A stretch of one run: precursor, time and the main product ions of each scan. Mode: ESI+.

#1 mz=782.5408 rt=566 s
57.0706   0.05; 61.0291   0.04; 71.0861   0.05; 73.0290   0.03; 83.0860   0.03; 85.0289   0.04; 85.1017   0.04; 91.0394   0.04; 95.0859   0.04; 97.0287   0.04; 216.1038   0.05; 290.2110   0.45; 308.2216   0.24; 313.2733   0.26; 364.2477   0.09; 382.2582   0.22; 620.4874   1.00; 782.5404   0.29

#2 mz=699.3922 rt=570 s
92.0897   0.04; 220.9391   0.16; 220.9427   0.16; 220.9601   0.19; 220.9719   0.18; 220.9827   0.06; 231.7861   0.05; 240.1395   0.05; 344.9456   0.05; 372.9248   0.05; 394.6645   0.04; 429.1726   0.16; 506.3362   0.05; 511.2872   0.21; 519.7940   0.05; 537.4280   0.07; 605.8561   0.05; 699.3937   1.00

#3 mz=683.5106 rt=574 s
67.0549   0.02; 83.0859   0.03; 95.0857   0.04; 109.1012   0.04; 121.1013   0.03; 135.1173   0.02; 137.0457   1.00; 216.9384   0.07; 216.9514   0.26; 251.2009   0.03; 268.1909   0.02; 387.2389   0.04; 405.2502   0.09; 415.3062   0.33; 543.4519   0.02; 559.9190   0.02; 604.8143   0.02; 683.5102   0.51

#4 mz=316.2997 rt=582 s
71.0497   0.01; 81.0704   0.01; 95.0860   0.01; 99.0808   0.02; 121.1013   0.01; 123.0805   0.01; 137.0960   0.01; 249.1848   0.11; 267.1953   0.27; 270.1488   0.01; 281.2110   0.03; 299.2211   0.01; 316.2996   1.00

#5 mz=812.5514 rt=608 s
57.0707   0.06; 81.0703   0.03; 95.0861   0.04; 206.1177   0.03; 257.9718   0.03; 268.9972   0.03; 288.1955   0.25; 306.2059   0.17; 313.2736   0.17; 362.2320   0.06; 374.6842   0.03; 380.2423   0.13; 420.3614   0.03; 544.3549   0.03; 547.4694   0.05; 618.4723   1.00; 780.5237   0.28; 812.5485   0.14

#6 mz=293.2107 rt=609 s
67.0549   0.13; 69.0705   0.09; 81.0704   0.20; 85.0653   0.11; 95.0496   0.09; 95.0860   0.18; 107.0859   0.10; 109.1017   0.10; 121.1014   0.10; 123.0806   0.12; 133.1012   0.07; 135.1168   0.08; 151.1116   0.13; 163.1114   0.08; 220.9466   0.08; 257.1898   0.07; 275.2005   0.37; 293.2096   1.00

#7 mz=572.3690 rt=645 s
81.0703   0.02; 86.0967   0.02; 109.1013   0.02; 114.0916   0.04; 135.1166   0.02; 173.1071   0.02; 176.0816   0.08; 202.0609   0.07; 216.1126   0.02; 217.0969   0.09; 218.1287   0.11; 220.0715   0.17; 220.9816   0.04; 221.0081   0.02; 234.1233   0.07; 262.1183   1.00; 279.2313   0.03; 572.3685   0.76

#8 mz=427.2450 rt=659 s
78.0019   0.05; 81.0705   0.06; 109.1015   0.07; 157.1535   0.05; 167.1043   0.08; 199.1481   0.06; 301.7059   0.11; 315.1192   0.11; 393.8149   0.05; 427.2420   1.00

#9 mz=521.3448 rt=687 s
63.9530   0.01; 69.0705   0.02; 70.0650   0.01; 74.0531   0.01; 95.0857   0.02; 107.0855   0.02; 109.1012   0.02; 211.0940   0.04; 289.7840   0.02; 295.0702   0.02; 301.7037   0.03; 521.3446   1.00

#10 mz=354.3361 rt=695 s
55.0550   0.29; 57.0705   0.38; 69.0706   0.96; 71.0861   0.36; 81.0704   0.45; 83.0862   0.98; 95.0860   0.82; 97.1016   1.00; 109.1013   0.43; 111.1169   0.62; 123.1169   0.39; 240.1145   0.53; 280.2995   0.28; 301.2889   0.31; 313.3288   0.38; 319.2998   0.82; 336.3260   0.75; 354.3346   0.89

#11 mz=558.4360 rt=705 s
64.8947   0.05; 109.1013   0.08; 115.8420   0.05; 214.7850   0.69; 214.7982   1.00; 313.2741   0.09; 409.1876   0.06; 546.1111   0.05

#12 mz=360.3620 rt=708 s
83.0859   0.01; 228.0060   0.01; 267.9760   0.01; 314.2479   0.01; 314.2851   0.01; 324.2319   0.01; 342.2428   0.02; 342.2784   0.01; 360.3621   1.00

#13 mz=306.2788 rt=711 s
57.0707   0.01; 71.0861   0.02; 83.0861   0.01; 85.1018   0.01; 110.0603   0.25; 123.0680   0.01; 124.0758   0.09; 125.1076   0.01; 288.2322   0.01; 301.6822   0.01; 306.2771   1.00

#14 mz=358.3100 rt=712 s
65.9171   0.01; 79.0307   0.01; 88.0223   0.01; 215.9088   0.05; 215.9220   0.13; 252.8456   0.01; 301.6824   0.01; 312.1052   0.01; 358.3102   1.00

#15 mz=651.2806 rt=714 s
52.8954   0.02; 65.9809   0.02; 86.9018   0.02; 134.8324   0.03; 154.9981   0.03; 216.9200   0.03; 241.0311   0.03; 325.3816   0.02; 362.3549   0.03; 473.2337   0.03; 491.2437   0.24; 505.2611   0.05; 549.2488   0.07; 564.2725   1.00; 577.2418   0.06; 591.2606   0.04; 651.2809   0.54

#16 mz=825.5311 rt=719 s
66.9472   0.05; 91.0395   0.08; 224.2427   0.05; 261.2590   0.05; 304.0623   0.05; 313.2730   0.13; 351.2143   0.29; 374.2756   0.05; 497.3079   0.33; 512.9998   0.05; 539.0382   0.06; 539.3839   0.05; 569.2924   0.17; 577.6892   0.05; 637.3915   0.05; 825.5341   1.00

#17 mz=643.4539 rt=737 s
57.0706   0.02; 63.0606   0.02; 66.0441   0.02; 135.0386   0.02; 192.8632   0.02; 197.0993   0.01; 313.2731   0.02; 331.1876   0.11; 358.0687   0.02; 387.2145   0.04; 411.0268   0.02; 421.1952   0.02; 425.3744   0.02; 459.7366   0.02; 643.4552   1.00

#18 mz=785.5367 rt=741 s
97.0288   0.05; 133.1366   0.05; 210.0515   0.05; 220.9869   0.19; 221.0042   0.14; 221.0155   0.15; 221.0261   0.13; 221.0356   0.09; 296.2283   0.05; 311.2188   0.07; 313.2743   0.09; 385.2723   0.05; 474.3137   0.05; 497.3079   0.51; 529.2984   0.29; 545.1409   0.05; 553.4123   0.05; 785.5386   1.00

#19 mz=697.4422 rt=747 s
57.0706   0.03; 232.8129   0.03; 283.3416   0.03; 313.2737   0.04; 347.1834   0.05; 349.1993   0.17; 358.8394   0.02; 385.1760   0.03; 405.2265   0.07; 465.2309   0.03; 495.2914   0.03; 533.3834   0.04; 537.3790   0.03; 623.2545   0.03; 643.4568   0.05; 659.4526   0.09; 661.4641   0.79; 697.4404   1.00

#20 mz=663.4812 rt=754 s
53.8992   0.01; 76.9698   0.02; 101.0890   0.02; 158.1512   0.02; 291.2952   0.02; 313.2729   0.02; 333.2372   0.02; 351.1718   0.02; 351.2140   0.15; 374.7011   0.02; 407.2404   0.04; 495.2663   0.04; 504.9588   0.02; 559.7319   0.02; 627.4591   0.02; 663.4839   1.00

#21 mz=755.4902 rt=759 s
85.0289   0.05; 92.0617   0.03; 95.9511   0.03; 98.9726   0.04; 122.9715   0.03; 215.0346   1.00; 233.8516   0.03; 241.2897   0.04; 281.1716   0.03; 301.6827   0.08; 307.8880   0.03; 313.2733   0.04; 497.3082   0.28; 499.2511   0.09; 543.2924   0.04; 546.2120   0.04; 601.6670   0.04; 755.4919   0.48

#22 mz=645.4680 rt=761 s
57.0707   0.02; 90.8624   0.02; 118.1584   0.01; 200.1100   0.01; 215.1209   0.25; 215.1342   0.16; 235.8855   0.02; 313.2751   0.03; 333.2032   0.11; 389.2279   0.03; 391.2483   0.02; 495.2614   0.02; 546.0651   0.02; 645.4709   1.00

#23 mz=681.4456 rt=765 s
59.8952   0.03; 94.0529   0.04; 107.1458   0.04; 129.0448   0.04; 135.9334   0.03; 333.2038   0.04; 335.2195   0.04; 402.2466   0.04; 417.9858   0.03; 427.0705   0.04; 514.8679   0.04; 519.3651   0.15; 531.3663   0.16; 545.3771   0.04; 547.1228   0.06; 627.4596   0.06; 645.4692   1.00; 681.4447   0.62

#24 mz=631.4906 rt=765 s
60.0315   0.03; 88.8863   0.03; 95.0858   0.03; 118.1156   0.03; 220.9773   0.12; 220.9933   0.09; 221.0052   0.12; 221.0166   0.08; 255.7693   0.04; 275.2318   0.03; 313.2733   0.04; 315.9749   0.03; 319.2241   0.26; 327.9240   0.03; 339.3843   0.03; 375.2504   0.13; 478.8250   0.03; 631.4979   1.00

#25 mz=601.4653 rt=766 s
84.1012   0.01; 89.0601   0.02; 124.0351   0.02; 127.1088   0.01; 162.9976   0.01; 200.0237   0.01; 239.1119   0.01; 256.1174   0.01; 261.1827   0.01; 267.8736   0.02; 270.9859   0.03; 301.6812   0.05; 345.0216   0.02; 345.2039   0.02; 547.9851   0.02; 560.5225   0.03; 601.4626   1.00

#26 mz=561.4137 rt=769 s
58.8987   0.01; 59.9822   0.01; 92.0067   0.01; 215.9247   0.19; 223.2212   0.01; 237.2566   0.01; 249.1461   0.01; 305.2079   0.06; 561.4098   1.00

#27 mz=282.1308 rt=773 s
206.8683   0.01; 252.7481   0.01; 282.1308   1.00

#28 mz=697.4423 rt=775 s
72.9824   0.04; 96.0409   0.04; 207.2172   0.04; 220.9783   0.18; 220.9966   0.10; 221.0091   0.14; 221.0197   0.09; 265.1768   0.04; 285.9287   0.04; 349.1983   0.05; 385.1764   0.05; 427.3224   0.04; 463.2598   0.04; 551.0346   0.05; 577.4059   0.07; 661.4622   0.27; 692.9306   0.04; 697.4413   1.00

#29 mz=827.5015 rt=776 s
97.0287   0.06; 112.9905   0.07; 201.9518   0.06; 215.1178   1.00; 215.1311   0.65; 261.9260   0.07; 301.6841   0.11; 313.2740   0.07; 317.2082   0.08; 319.0190   0.07; 342.8387   0.06; 497.3063   0.33; 535.2871   0.12; 546.1385   0.06; 559.2866   0.07; 791.5298   0.51; 815.6284   0.07; 827.4959   0.16

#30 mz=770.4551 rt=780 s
151.1095   0.04; 220.9738   0.05; 220.9885   0.21; 221.0043   0.08; 221.0152   0.11; 221.0253   0.08; 267.2057   0.04; 278.2013   0.03; 324.9454   0.03; 334.0168   0.04; 389.1731   0.04; 423.1744   0.03; 430.9113   0.04; 684.1154   0.04; 712.4965   1.00

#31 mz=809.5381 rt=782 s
61.0291   0.06; 285.7943   0.06; 286.8917   0.05; 301.6788   0.10; 309.0486   0.05; 313.2721   0.07; 335.2190   0.12; 497.3081   0.42; 547.6732   0.06; 553.2967   0.22; 582.5561   0.06; 636.9202   0.06; 638.1737   0.05; 695.2557   0.05; 718.1154   0.18; 740.0052   0.05; 782.4196   0.05; 809.5369   1.00

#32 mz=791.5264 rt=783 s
173.0106   0.07; 243.0835   0.06; 319.2249   0.09; 373.1758   0.06; 456.0285   0.06; 495.2921   0.15; 497.3078   0.21; 509.2717   0.12; 535.2882   0.07; 537.3002   0.11; 556.4792   0.07; 559.1434   0.07; 575.3734   0.07; 581.5991   0.06; 587.8403   0.06; 718.2823   0.10; 718.3615   0.22; 791.5252   1.00

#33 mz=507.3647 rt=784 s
185.1606   0.03; 213.0290   0.03; 366.9709   0.02; 493.2970   0.03; 507.3658   1.00

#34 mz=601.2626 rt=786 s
82.0147   0.01; 135.9210   0.01; 166.9408   0.01; 198.9650   0.01; 211.7991   0.01; 215.1274   0.23; 215.1408   0.06; 255.2296   0.01; 270.9861   0.06; 288.9965   0.05; 291.1927   0.02; 301.6830   0.02; 308.2948   0.01; 345.0233   0.05; 493.0096   0.01; 538.0500   0.01; 554.1649   0.01; 601.2622   1.00

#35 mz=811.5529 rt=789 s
69.0880   0.05; 232.9541   0.05; 267.8355   0.08; 284.2395   0.07; 337.2347   0.08; 442.7942   0.06; 495.0008   0.07; 497.3077   0.37; 548.4411   0.09; 555.3145   0.22; 718.3113   0.19; 811.5547   1.00

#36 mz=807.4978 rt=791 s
124.8655   0.05; 176.1082   0.05; 279.8419   0.05; 301.7062   0.14; 321.0504   0.05; 332.3475   0.05; 333.2034   0.08; 362.4093   0.05; 374.0408   0.05; 497.3081   0.19; 512.2878   0.06; 548.3096   0.07; 717.1459   0.19; 807.5016   1.00

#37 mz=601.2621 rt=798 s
68.9724   0.01; 73.0080   0.01; 73.0690   0.01; 78.9579   0.01; 118.9623   0.01; 119.9622   0.01; 185.1880   0.01; 194.0685   0.01; 198.9649   0.02; 228.9758   0.02; 270.9860   0.09; 288.9957   0.07; 305.2462   0.01; 345.0227   0.06; 375.0842   0.01; 390.7009   0.01; 568.9959   0.01; 601.2622   1.00

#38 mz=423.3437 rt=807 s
66.0991   0.01; 85.9927   0.01; 118.0448   0.01; 122.8517   0.01; 124.0413   0.01; 124.0804   0.01; 197.1721   0.01; 211.8631   0.01; 337.4182   0.01; 353.1685   0.01; 382.7907   0.01; 423.3437   1.00

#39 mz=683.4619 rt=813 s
59.0739   0.06; 93.8840   0.05; 124.1327   0.06; 203.8465   0.06; 220.9963   0.08; 221.0064   0.11; 221.0235   0.30; 221.0360   0.18; 384.8795   0.05; 391.2431   0.06; 493.1605   0.06; 504.2662   0.06; 507.3645   0.27; 521.3815   0.16; 547.3970   0.15; 629.4710   0.09; 647.4846   1.00; 683.4610   0.52

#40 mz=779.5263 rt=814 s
56.9179   0.09; 69.0641   0.09; 72.0198   0.10; 301.6805   0.15; 305.2085   0.13; 483.4595   0.08; 495.2908   0.18; 497.3080   0.29; 523.2889   0.12; 525.3000   0.16; 548.7655   0.10; 779.5265   1.00

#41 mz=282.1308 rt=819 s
67.9712   0.01; 87.0446   0.01; 156.1704   0.01; 235.7670   0.01; 282.1309   1.00

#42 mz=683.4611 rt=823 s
61.0085   0.05; 81.0536   0.05; 137.0978   0.05; 294.2735   0.05; 301.6802   0.15; 313.2727   0.06; 335.2189   0.19; 362.7345   0.06; 444.0830   0.05; 521.3811   0.11; 533.3822   0.24; 548.6499   0.05; 548.7610   0.06; 548.8214   0.05; 629.4758   0.06; 647.4857   1.00; 683.4613   0.64

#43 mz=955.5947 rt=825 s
69.0619   0.03; 101.1293   0.03; 220.9781   0.06; 220.9966   0.13; 221.0129   0.12; 221.0241   0.11; 221.0343   0.04; 223.1013   0.03; 354.4008   0.03; 405.1342   0.04; 413.0090   0.04; 432.0080   0.03; 497.3078   0.10; 659.3618   0.22; 699.3591   0.11; 793.5472   0.07; 955.5938   1.00

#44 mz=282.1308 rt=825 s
72.0450   0.01; 80.9112   0.01; 147.1653   0.01; 156.0351   0.01; 210.0406   0.01; 215.8456   0.26; 282.1308   1.00

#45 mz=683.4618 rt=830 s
71.9007   0.02; 112.9118   0.03; 164.9283   0.02; 190.0405   0.03; 302.7034   0.03; 335.2188   0.07; 358.2267   0.03; 381.7584   0.03; 389.0095   0.03; 391.2457   0.05; 398.4513   0.03; 507.3663   0.03; 521.3804   0.10; 533.3807   0.22; 547.1978   0.04; 629.4760   0.07; 647.4853   1.00; 683.4614   0.67

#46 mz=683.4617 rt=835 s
63.9232   0.04; 104.0779   0.05; 221.1155   0.07; 234.7642   0.05; 256.0579   0.05; 313.2738   0.10; 317.2095   0.06; 335.2188   0.60; 391.2462   0.23; 521.3815   0.20; 533.3823   0.24; 559.8183   0.06; 629.4724   0.12; 647.4857   0.99; 683.4633   1.00

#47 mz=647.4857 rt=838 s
56.0848   0.02; 61.0603   0.02; 76.8851   0.02; 80.0546   0.02; 102.8925   0.02; 103.0452   0.02; 109.9706   0.02; 144.1373   0.03; 156.1594   0.02; 171.0478   0.02; 205.9991   0.03; 244.0502   0.02; 267.1355   0.02; 296.9863   0.02; 335.2189   0.09; 373.3619   0.03; 383.3832   0.03; 647.4860   1.00

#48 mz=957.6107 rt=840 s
149.1617   0.04; 188.8927   0.04; 203.9245   0.04; 220.9838   0.06; 221.0061   0.08; 221.0102   0.07; 221.0209   0.20; 221.0329   0.10; 405.1361   0.06; 497.3085   0.09; 659.3591   0.26; 701.3737   0.07; 749.3691   0.05; 957.6099   1.00

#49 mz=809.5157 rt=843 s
90.8797   0.04; 140.8948   0.04; 174.8100   0.05; 291.9712   0.04; 301.7040   0.11; 323.1207   0.05; 497.3080   0.08; 504.6831   0.05; 513.2783   0.07; 541.7726   0.04; 547.2224   0.06; 547.2669   0.05; 809.5150   1.00

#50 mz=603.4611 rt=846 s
65.9537   0.02; 66.0396   0.02; 166.1707   0.03; 192.0417   0.02; 217.8821   0.02; 222.9403   0.02; 291.1935   0.04; 328.1765   0.03; 347.2205   0.06; 377.2664   0.16; 456.7915   0.02; 558.6165   0.03; 603.4592   1.00

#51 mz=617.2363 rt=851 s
78.9428   0.01; 124.0145   0.01; 271.1595   0.01; 301.7068   0.02; 373.2892   0.02; 383.9460   0.01; 391.2451   0.06; 546.6970   0.02; 559.0911   0.02; 617.2360   1.00

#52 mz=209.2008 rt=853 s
57.0706   0.08; 58.0739   0.03; 84.9602   1.00; 85.9636   0.17; 102.9706   0.15; 117.9597   0.07; 120.9810   0.04; 125.9863   0.24; 126.9896   0.12; 143.9968   0.27; 145.0000   0.16; 162.0073   0.04; 165.0456   0.03; 167.0128   0.11; 168.0163   0.07; 174.0507   0.04; 177.0553   0.06; 209.2012   0.30

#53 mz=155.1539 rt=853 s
72.9377   0.35; 73.0767   0.04; 90.9482   0.14; 91.0010   0.03; 100.0063   0.02; 108.9585   0.02; 112.9670   0.01; 113.9639   1.00; 114.0167   0.09; 131.9743   0.40; 155.1542   0.23

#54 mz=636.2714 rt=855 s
144.9807   0.03; 182.9964   0.03; 201.0065   0.05; 220.8990   0.09; 246.9583   0.03; 264.9683   0.08; 282.9792   0.21; 300.9894   0.07; 305.9959   0.06; 313.2046   0.12; 331.2146   0.06; 336.2202   0.03; 369.2306   0.03; 375.0267   0.03; 535.2238   0.05; 595.2451   1.00; 613.2553   0.03; 636.2725   0.12

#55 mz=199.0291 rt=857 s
74.0970   0.02; 78.9975   0.02; 97.0080   0.12; 106.9922   0.42; 115.9642   0.02; 116.9621   0.04; 120.0237   0.02; 125.0026   1.00; 130.0079   0.14; 134.9725   0.04; 141.0004   0.04; 144.9660   0.01; 148.0184   0.25; 156.9903   0.01; 158.0027   0.84; 171.0343   0.03; 176.0133   0.61; 199.0292   0.11

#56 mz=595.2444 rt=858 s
93.1124   0.04; 134.1573   0.04; 144.9807   0.05; 201.0072   0.06; 201.1181   0.03; 202.1850   0.04; 228.7889   0.04; 238.0868   0.04; 264.9690   0.09; 271.2773   0.04; 282.9789   0.21; 295.1951   0.04; 300.9903   0.07; 305.9953   0.06; 313.2051   0.17; 331.2159   0.07; 535.2249   0.06; 595.2447   1.00

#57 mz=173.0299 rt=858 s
90.9036   0.03; 99.0036   0.06; 104.0089   0.01; 107.9506   0.01; 122.0193   0.38; 125.9611   0.02; 130.9664   0.03; 131.9297   0.04; 132.0035   0.18; 145.0351   0.11; 148.9769   0.06; 149.9402   0.12; 149.9798   0.04; 150.0140   1.00; 167.9507   0.02; 173.0300   0.38

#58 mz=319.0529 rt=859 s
195.9748   0.02; 213.9841   0.09; 231.9948   1.00; 236.9998   0.05; 244.8595   0.01; 250.0053   0.84; 255.0107   0.58; 256.0133   0.01; 268.0161   0.02; 272.8549   0.02; 273.0211   0.29; 278.0266   0.27; 296.0371   0.06; 319.0536   0.02

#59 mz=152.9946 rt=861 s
70.9424   0.08; 70.9585   0.07; 79.9972   0.03; 88.9528   0.05; 88.9689   0.05; 89.0024   0.40; 98.0076   0.19; 111.9686   0.32; 111.9846   0.11; 112.0181   1.00; 117.9597   0.07; 121.0233   0.04; 129.9789   0.16; 129.9949   0.03; 130.0167   0.03; 135.9700   0.04; 140.9754   0.04; 152.9948   0.12

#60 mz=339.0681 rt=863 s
84.9602   0.83; 102.9706   0.21; 120.9810   0.08; 143.9968   0.06; 220.9693   0.24; 220.9851   0.10; 220.9960   0.11; 221.0058   0.07; 221.0153   0.06; 288.0571   0.31; 292.8889   0.04; 298.0417   0.21; 306.0680   0.10; 311.0744   0.05; 315.8846   0.12; 316.0521   1.00; 334.0628   0.23; 339.0688   0.54

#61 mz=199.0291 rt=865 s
74.0971   0.03; 78.9976   0.02; 97.0080   0.10; 106.9922   0.36; 115.9642   0.03; 116.9621   0.04; 125.0026   1.00; 126.9554   0.04; 130.0080   0.12; 134.9725   0.06; 141.0004   0.05; 144.9659   0.03; 145.9693   0.02; 148.0184   0.21; 157.9695   0.02; 158.0028   0.80; 176.0133   0.59; 199.0293   0.08

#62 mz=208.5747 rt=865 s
53.0029   0.01; 57.0706   0.79; 128.0093   0.02; 137.0144   0.17; 146.0196   0.11; 147.0345   0.02; 156.0403   0.11; 160.0302   0.03; 164.9618   0.01; 165.0457   1.00; 174.0509   0.65; 177.0554   0.01; 183.0561   0.01; 188.0616   0.36; 195.9736   0.03; 197.0668   0.08

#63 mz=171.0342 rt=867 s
72.0450   0.03; 78.9976   0.04; 88.9531   0.09; 89.0714   0.06; 97.0080   0.38; 102.0133   0.02; 106.9634   0.03; 120.0237   0.30; 128.9508   0.06; 129.9501   0.03; 129.9545   0.02; 130.0079   0.48; 143.0395   0.05; 146.9613   0.06; 147.9621   0.04; 147.9902   0.02; 148.0183   1.00; 171.0343   0.15

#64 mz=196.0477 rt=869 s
57.0706   0.05; 72.9377   0.11; 83.9303   0.01; 90.9481   0.05; 113.9638   1.00; 119.9512   0.02; 125.9642   0.02; 126.9719   0.01; 131.9510   0.02; 131.9742   0.62; 140.9510   0.01; 149.9613   0.03; 154.9667   0.01; 154.9901   0.23; 167.9722   0.01; 172.9774   0.07; 190.9878   0.01

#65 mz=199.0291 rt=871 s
74.0971   0.04; 97.0080   0.11; 106.9923   0.38; 115.9643   0.03; 116.9621   0.06; 125.0026   1.00; 126.9554   0.05; 130.0080   0.08; 133.9499   0.03; 134.9725   0.08; 141.0004   0.05; 144.9658   0.06; 148.0184   0.15; 156.9660   0.03; 157.9694   0.03; 158.0028   0.70; 176.0133   0.58; 199.0293   0.06

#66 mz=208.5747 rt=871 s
57.0706   0.63; 128.0093   0.02; 137.0144   0.15; 146.0196   0.11; 147.0350   0.02; 156.0403   0.11; 160.0305   0.02; 164.9624   0.01; 165.0457   1.00; 174.0509   0.65; 183.0560   0.02; 188.0616   0.18; 195.9742   0.02; 197.0668   0.04

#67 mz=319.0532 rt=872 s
183.8288   0.01; 184.9915   0.01; 213.9843   0.06; 220.9424   0.01; 220.9677   0.08; 220.9817   0.02; 220.9916   0.02; 221.0012   0.02; 221.0104   0.01; 231.9949   1.00; 237.0009   0.04; 250.0054   0.81; 252.0098   0.01; 255.0108   0.56; 268.0167   0.03; 273.0212   0.27; 278.0267   0.13; 296.0372   0.03

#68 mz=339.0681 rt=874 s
69.0802   0.03; 84.9602   0.71; 102.9705   0.12; 120.9809   0.07; 166.1956   0.03; 202.1248   0.03; 221.1741   0.13; 221.1879   0.11; 237.8898   0.03; 274.9786   0.04; 288.0578   0.23; 297.8742   0.05; 298.0408   0.16; 306.0677   0.09; 315.8855   0.10; 316.0523   1.00; 334.0630   0.22; 339.0680   0.23

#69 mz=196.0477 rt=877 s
57.0706   0.12; 72.9377   0.11; 90.9481   0.06; 113.9639   1.00; 119.9511   0.03; 125.9642   0.03; 126.9724   0.02; 131.9509   0.03; 131.9742   0.62; 140.9510   0.03; 143.9748   0.03; 144.9822   0.02; 149.9613   0.08; 154.9664   0.02; 154.9901   0.17; 167.9718   0.04; 172.9774   0.13; 190.9878   0.02

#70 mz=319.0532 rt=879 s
66.0976   0.02; 74.9586   0.02; 74.9689   0.02; 199.0171   0.02; 213.9848   0.07; 220.8802   0.15; 231.9949   1.00; 246.1869   0.02; 250.0054   0.86; 255.0109   0.44; 268.0155   0.03; 272.8542   0.02; 273.0210   0.20; 278.0276   0.08; 296.0706   0.05

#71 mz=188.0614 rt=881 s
55.9351   0.23; 56.9355   0.10; 57.0706   1.00; 105.9351   0.15; 106.9354   0.09; 123.9453   0.22; 124.9458   0.09; 128.9509   0.12; 137.0143   0.28; 146.0195   0.23; 146.9612   0.12; 163.9399   0.19; 164.9401   0.16; 164.9476   0.14; 165.0457   0.49; 174.0508   0.45; 181.9506   0.20; 182.9523   0.23

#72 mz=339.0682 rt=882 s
54.9242   0.03; 66.9001   0.03; 69.9933   0.03; 84.9602   0.69; 102.9706   0.15; 120.9810   0.05; 230.9888   0.05; 231.8243   0.03; 288.0570   0.29; 298.0414   0.18; 305.0382   0.03; 306.0676   0.11; 315.8858   0.07; 316.0522   1.00; 321.1707   0.03; 334.0631   0.22; 339.0685   0.09

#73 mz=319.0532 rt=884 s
57.0706   0.04; 82.0245   0.03; 104.0090   0.03; 105.9613   0.03; 213.9848   0.08; 231.9950   1.00; 250.0054   0.81; 255.0109   0.41; 272.8538   0.04; 273.0216   0.22; 278.0268   0.03; 296.0705   0.05

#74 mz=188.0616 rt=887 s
55.9351   0.17; 56.9356   0.08; 57.0706   1.00; 90.9481   0.10; 105.9351   0.12; 123.9454   0.21; 124.9460   0.09; 128.9511   0.08; 137.0144   0.30; 146.0197   0.21; 146.9611   0.12; 163.9402   0.19; 164.9419   0.13; 164.9483   0.08; 165.0456   0.56; 174.0509   0.36; 181.9506   0.14; 182.9527   0.18

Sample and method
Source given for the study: Synechococcus and Environmental
Acquired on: Q-Exactive HF
Preparation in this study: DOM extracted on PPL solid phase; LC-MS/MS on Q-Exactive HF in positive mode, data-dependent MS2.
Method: Q-Exactive HF, positive mode, MS2
Dataset: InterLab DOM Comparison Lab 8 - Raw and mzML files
